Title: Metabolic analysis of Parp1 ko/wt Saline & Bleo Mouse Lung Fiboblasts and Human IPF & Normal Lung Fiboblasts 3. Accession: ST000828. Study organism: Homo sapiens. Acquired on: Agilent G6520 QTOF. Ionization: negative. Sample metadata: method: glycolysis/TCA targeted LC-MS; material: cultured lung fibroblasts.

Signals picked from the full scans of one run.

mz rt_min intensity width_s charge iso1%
209.933 28.28 7.9e2 10 - -
257.238 28.28 6.8e2 21 - -
174.987 28.29 8.4e2 16 - -
292.891 28.31 7.2e2 21 - -
212.929 28.31 6.9e2 24 - -
195.034 28.33 5.6e2 7 - -
171.100 28.34 1.2e3 40 - -
208.070 28.34 1.1e3 13 - -
177.043 28.34 7.4e2 7 - -
271.159 28.34 6.9e2 9 - -
223.020 28.34 6.2e2 45 - -
249.973 28.34 5.6e2 7 - -
728.994 28.36 1.0e3 36 - -
209.936 28.38 7.3e2 5 - -
305.020 28.39 8.2e2 22 - -
417.073 28.39 8.1e2 19 - -
199.166 28.39 6.1e2 6 - -
330.919 28.41 1.1e3 71 - -
136.890 28.41 7.5e2 46 - -
116.969 28.43 1.1e3 10 - -
336.902 28.43 8.7e2 7 - -
151.053 28.44 9.2e2 10 - -
155.945 28.44 6.6e2 45 - -
339.033 28.44 5.6e2 7 - -
199.170 28.44 5.5e2 7 - -
380.989 28.46 6.7e2 9 - -
250.979 28.46 5.5e2 30 - -
279.232 28.48 6.5e2 47 - -
725.507 28.48 5.8e2 11 - -
984.001 28.49 1.3e3 37 1 41
253.218 28.49 1.2e3 5 - -
856.978 28.49 1.1e3 84 - -
299.003 28.49 8.3e2 29 - -
209.933 28.51 8.5e2 19 - -
280.983 28.51 5.8e2 8 - -
134.895 28.53 1.1e3 7 - -
274.051 28.53 8.4e2 25 - -
177.039 28.53 7.8e2 58 - -
209.070 28.53 6.5e2 14 - -
156.944 28.53 5.6e2 20 - -
332.912 28.54 6.1e2 36 - -
113.021 28.54 5.8e2 24 - -
174.953 28.56 1.1e3 8 - -
171.133 28.58 1.1e3 9 - -
487.287 28.58 5.5e2 7 - -
265.147 28.59 1.2e3 56 - -
330.915 28.59 1.0e3 11 - -
129.089 28.59 7.9e2 12 - -
121.030 28.61 1.3e3 15 - -
312.907 28.61 9.4e2 98 - -
388.817 28.63 6.0e2 13 - -
186.973 28.63 5.5e2 31 - -
173.956 28.64 1.4e3 33 - -
194.904 28.64 1.2e3 18 - -
171.136 28.66 1.2e3 19 - -
199.167 28.66 8.2e2 9 - -
380.990 28.66 5.5e2 13 - -
248.043 28.68 1.1e3 9 - -
209.067 28.71 7.8e2 37 - -
253.218 28.73 9.2e2 15 - -
269.246 28.73 7.7e2 20 - -
339.028 28.73 5.7e2 15 - -
171.102 28.74 1.3e3 9 - -
263.052 28.74 1.2e3 35 - -
199.169 28.74 8.8e2 49 - -
129.091 28.74 8.4e2 43 - -
336.897 28.74 6.3e2 70 - -
330.974 28.74 6.2e2 46 - -
281.244 28.76 1.2e3 13 - -
248.041 28.76 1.1e3 21 - -
209.936 28.76 8.2e2 10 - -
257.818 28.76 6.8e2 17 - -
267.230 28.76 6.6e2 13 - -
487.282 28.76 6.4e2 15 - -
208.071 28.79 1.1e3 26 - -
116.970 28.79 1.0e3 29 - -
211.932 28.79 5.7e2 7 - -
152.933 28.81 7.4e2 22 - -
174.055 28.81 7.3e2 26 - -
725.512 28.81 6.0e2 11 - -
316.060 28.83 6.5e2 36 - -
274.052 28.86 9.4e2 19 - -
271.086 28.86 8.6e2 36 - -
325.017 28.88 1.0e3 61 - -
262.061 28.88 7.4e2 28 - -
299.006 28.88 7.0e2 12 - -
387.021 28.89 6.4e2 24 - -
435.083 28.89 6.3e2 55 - -
1010.019 28.89 5.6e2 16 - -
253.215 28.91 1.2e3 23 - -
305.017 28.91 7.9e2 27 - -
271.161 28.91 7.5e2 7 - -
150.934 28.91 6.2e2 23 - -
174.058 28.93 7.5e2 16 - -
345.092 28.93 5.9e2 6 - -
116.072 28.94 6.6e2 45 - -
269.245 28.94 6.6e2 5 - -
257.924 28.96 6.2e2 54 - -
136.891 28.98 7.2e2 30 - -
130.084 29.01 7.8e2 12 - -
